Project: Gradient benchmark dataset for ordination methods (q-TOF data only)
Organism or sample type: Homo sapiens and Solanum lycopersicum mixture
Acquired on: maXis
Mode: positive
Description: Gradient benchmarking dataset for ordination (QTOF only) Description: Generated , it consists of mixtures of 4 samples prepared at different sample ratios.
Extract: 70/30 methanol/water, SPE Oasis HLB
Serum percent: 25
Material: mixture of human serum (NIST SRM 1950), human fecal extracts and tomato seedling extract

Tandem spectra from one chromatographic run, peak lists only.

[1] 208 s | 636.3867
msms <- data.frame(mzs = c(89.061, 133.087, 134.091, 144.080, 166.091, 174.074, 177.113, 178.118, 188.105, 221.140, 283.176, 375.197, 393.213, 419.227, 481.268, 507.275, 525.287, 613.341),
  intensities = c(21, 100, 8, 18, 17, 8, 70, 10, 15, 23, 18, 7, 14, 8, 9, 7, 9, 7))

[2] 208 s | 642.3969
msms <- data.frame(mzs = c(89.062, 117.093, 124.082, 133.088, 134.092, 144.079, 166.094, 175.095, 177.113, 188.104, 210.115, 221.140, 232.133, 283.174, 309.193, 419.232, 569.308, 602.024),
  intensities = c(26, 13, 10, 100, 13, 29, 15, 15, 96, 26, 17, 25, 12, 29, 12, 12, 10, 47))

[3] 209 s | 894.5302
msms <- data.frame(mzs = c(343.073, 413.128, 503.295, 516.323, 894.520),
  intensities = c(2, 2, 2, 2, 100))

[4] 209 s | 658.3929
msms <- data.frame(mzs = c(89.061, 133.087, 144.080, 160.044, 166.091, 175.102, 177.114, 188.104, 204.076, 210.118, 221.139, 232.135, 239.145, 265.167, 283.176, 309.195, 437.232, 481.263),
  intensities = c(26, 100, 43, 14, 46, 27, 100, 62, 17, 30, 46, 17, 17, 15, 28, 15, 13, 14))

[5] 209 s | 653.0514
msms <- data.frame(mzs = c(89.062, 131.070, 133.087, 144.078, 166.091, 174.077, 177.113, 188.106, 210.120, 221.140, 239.154, 265.170, 283.175, 287.144, 309.190, 419.220, 435.223, 613.336),
  intensities = c(24, 13, 100, 28, 34, 9, 87, 13, 17, 43, 10, 12, 39, 10, 13, 10, 14, 14))

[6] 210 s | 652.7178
msms <- data.frame(mzs = c(89.060, 102.068, 117.094, 131.071, 133.086, 134.091, 166.093, 175.099, 177.112, 178.114, 210.116, 221.140, 243.125, 283.178, 331.173, 435.220, 523.266, 622.021),
  intensities = c(10, 13, 10, 8, 100, 11, 18, 11, 58, 8, 7, 25, 13, 15, 9, 7, 8, 11))

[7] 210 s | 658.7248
msms <- data.frame(mzs = c(89.058, 102.068, 133.087, 144.078, 177.113, 178.114, 188.106, 190.124, 210.114, 221.139, 265.163, 283.176, 375.195, 391.186, 393.215, 481.264, 525.291, 602.031),
  intensities = c(27, 23, 100, 16, 96, 14, 26, 12, 13, 32, 14, 21, 12, 13, 13, 21, 19, 19))

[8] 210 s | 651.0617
msms <- data.frame(mzs = c(87.044, 89.061, 102.064, 117.095, 131.067, 133.087, 134.089, 142.090, 146.094, 159.103, 166.093, 175.092, 177.114, 221.142, 239.148, 283.180, 327.200, 375.197),
  intensities = c(13, 31, 8, 6, 6, 100, 10, 7, 6, 7, 11, 5, 41, 20, 5, 18, 6, 5))

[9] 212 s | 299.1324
msms <- data.frame(mzs = c(103.057, 105.071, 107.051, 108.055, 115.058, 117.069, 121.062, 133.066, 134.072, 145.065, 155.058, 159.080, 194.073, 220.090, 245.099, 248.083, 263.107, 286.048),
  intensities = c(5, 19, 100, 12, 4, 5, 5, 71, 6, 42, 5, 8, 4, 9, 16, 5, 5, 6))

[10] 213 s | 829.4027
msms <- data.frame(mzs = c(120.084, 146.061, 250.157, 251.160, 293.127, 310.192, 311.199, 312.206, 338.186, 356.199, 474.204, 723.356),
  intensities = c(3, 6, 100, 15, 4, 11, 3, 3, 9, 14, 5, 5))

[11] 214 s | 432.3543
msms <- data.frame(mzs = c(112.077, 144.045, 147.123, 149.094, 161.133, 162.135, 181.034, 202.116, 215.178, 255.214, 256.218, 273.223, 398.340, 414.336, 415.341, 416.352, 417.355, 430.334),
  intensities = c(16, 4, 4, 4, 15, 7, 4, 5, 5, 11, 8, 15, 13, 100, 37, 56, 12, 4))

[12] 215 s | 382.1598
msms <- data.frame(mzs = c(134.047, 182.051, 183.053, 184.047, 194.050, 250.113, 251.113, 382.155),
  intensities = c(4, 100, 7, 4, 27, 47, 6, 4))

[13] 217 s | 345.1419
msms <- data.frame(mzs = c(165.073, 166.079, 167.081, 193.081, 201.048, 202.049, 203.044),
  intensities = c(25, 64, 9, 6, 100, 11, 24))

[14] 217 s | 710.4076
msms <- data.frame(mzs = c(124.082, 133.084, 175.149, 177.113, 222.119, 293.129, 344.158, 412.092, 459.212, 460.227, 511.273, 584.297, 585.304, 586.308, 587.329, 622.030, 707.364, 708.382),
  intensities = c(17, 16, 13, 12, 11, 31, 12, 11, 20, 30, 16, 24, 100, 51, 11, 12, 10, 37))

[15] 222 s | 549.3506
msms <- data.frame(mzs = c(299.176, 300.183, 301.187, 424.259, 425.266, 426.271, 549.343),
  intensities = c(46, 100, 19, 9, 18, 5, 22))

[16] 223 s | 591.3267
msms <- data.frame(mzs = c(297.126, 299.139, 300.141, 406.217, 464.216, 465.219, 466.233, 467.236, 468.242),
  intensities = c(16, 51, 8, 4, 21, 10, 100, 30, 6))

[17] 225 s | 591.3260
msms <- data.frame(mzs = c(197.083, 281.129, 297.128, 299.142, 300.146, 301.155, 346.193, 392.202, 406.213, 410.206, 448.224, 464.216, 465.223, 466.236, 467.235, 468.233, 589.215, 591.320),
  intensities = c(3, 8, 10, 65, 4, 5, 5, 5, 6, 8, 4, 24, 18, 100, 41, 7, 5, 16))

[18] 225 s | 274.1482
msms <- data.frame(mzs = c(115.057, 117.073, 123.045, 131.055, 133.067, 136.082, 143.049, 147.047, 148.048, 150.096, 151.096, 152.107, 161.060, 171.048, 187.120, 189.055, 190.060, 274.144),
  intensities = c(16, 5, 18, 4, 20, 7, 25, 24, 10, 7, 16, 8, 21, 24, 4, 100, 12, 10))

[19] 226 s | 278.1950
msms <- data.frame(mzs = c(91.056, 105.070, 117.071, 129.070, 141.071, 155.086, 178.080, 179.085, 191.087, 192.092, 193.103, 203.086, 204.093, 205.102, 217.102, 218.111, 233.133, 234.137),
  intensities = c(19, 34, 44, 13, 8, 20, 29, 34, 100, 25, 18, 31, 32, 53, 11, 62, 60, 14))

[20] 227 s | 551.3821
msms <- data.frame(mzs = c(299.175, 300.185, 301.191, 302.194, 426.275, 427.277, 428.280, 549.349),
  intensities = c(7, 15, 58, 9, 100, 26, 4, 4))

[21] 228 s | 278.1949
msms <- data.frame(mzs = c(91.055, 105.071, 117.071, 129.071, 155.087, 178.079, 179.086, 191.087, 192.093, 193.101, 203.087, 204.094, 205.102, 217.102, 218.110, 219.113, 233.134, 278.191),
  intensities = c(23, 42, 46, 19, 31, 31, 33, 100, 26, 15, 32, 37, 56, 14, 70, 12, 55, 17))

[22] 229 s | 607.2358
msms <- data.frame(mzs = c(133.064, 168.104, 169.108, 180.104, 250.101, 274.100, 283.109, 289.156, 293.186, 301.152, 302.154, 315.050, 316.055, 452.206, 463.209, 464.224, 465.231),
  intensities = c(4, 20, 5, 6, 4, 3, 4, 4, 10, 12, 4, 100, 14, 3, 3, 6, 4))

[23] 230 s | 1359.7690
msms <- data.frame(mzs = c(187.150, 201.165, 203.181, 235.134, 391.301, 409.311, 419.293, 435.289, 437.305, 438.308, 439.316, 453.299, 455.316, 456.318, 471.310, 481.294, 483.310, 499.303),
  intensities = c(21, 23, 25, 34, 27, 20, 19, 20, 100, 30, 13, 30, 59, 18, 14, 31, 14, 14))

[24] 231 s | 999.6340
msms <- data.frame(mzs = c(173.134, 187.149, 189.164, 191.145, 191.181, 201.165, 203.180, 235.133, 391.299, 409.311, 419.294, 435.291, 437.305, 438.307, 453.298, 455.314, 456.317, 481.296),
  intensities = c(19, 34, 18, 15, 19, 41, 20, 45, 36, 21, 22, 24, 100, 24, 28, 43, 15, 40))

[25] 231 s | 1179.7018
msms <- data.frame(mzs = c(187.149, 201.165, 203.181, 247.170, 391.301, 409.310, 419.296, 435.290, 437.304, 438.308, 451.283, 453.299, 455.314, 456.319, 471.311, 481.294, 482.298, 499.307),
  intensities = c(33, 26, 18, 21, 48, 37, 30, 27, 86, 29, 22, 49, 100, 36, 32, 55, 19, 19))

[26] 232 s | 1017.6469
msms <- data.frame(mzs = c(163.146, 187.149, 189.167, 191.144, 201.165, 203.181, 391.298, 392.302, 393.316, 409.310, 419.299, 435.290, 437.303, 438.307, 453.298, 455.314, 456.321, 481.293),
  intensities = c(29, 59, 32, 34, 57, 30, 74, 35, 27, 49, 47, 56, 100, 42, 49, 99, 28, 80))

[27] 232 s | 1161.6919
msms <- data.frame(mzs = c(173.133, 185.131, 187.152, 191.181, 201.167, 203.180, 235.135, 247.172, 391.297, 409.309, 419.293, 435.290, 437.303, 438.306, 453.297, 455.314, 471.304, 481.294),
  intensities = c(29, 25, 58, 29, 41, 29, 25, 27, 52, 30, 32, 29, 100, 36, 46, 86, 28, 47))

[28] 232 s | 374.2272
msms <- data.frame(mzs = c(87.027, 159.123, 186.957, 193.053, 195.075, 220.101, 221.109, 222.106, 234.115, 235.125, 236.127, 249.111, 249.141, 250.150, 251.154, 353.965),
  intensities = c(4, 4, 4, 4, 3, 14, 19, 5, 3, 48, 3, 5, 43, 100, 18, 5))

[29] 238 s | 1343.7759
msms <- data.frame(mzs = c(173.135, 187.149, 191.142, 203.184, 235.134, 353.246, 391.301, 392.306, 393.322, 409.309, 419.298, 437.305, 438.309, 439.320, 455.315, 456.319, 465.300, 483.311),
  intensities = c(12, 14, 12, 15, 19, 15, 30, 12, 11, 20, 30, 100, 21, 27, 60, 22, 20, 25))

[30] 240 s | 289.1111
msms <- data.frame(mzs = c(151.041, 157.073, 158.087, 171.082, 172.089, 175.018, 185.110, 187.076, 188.077, 199.072, 199.124, 200.082, 216.099, 223.146, 229.075, 243.083, 244.096, 245.102),
  intensities = c(31, 7, 7, 10, 7, 9, 23, 58, 13, 13, 8, 10, 6, 6, 9, 17, 100, 11))
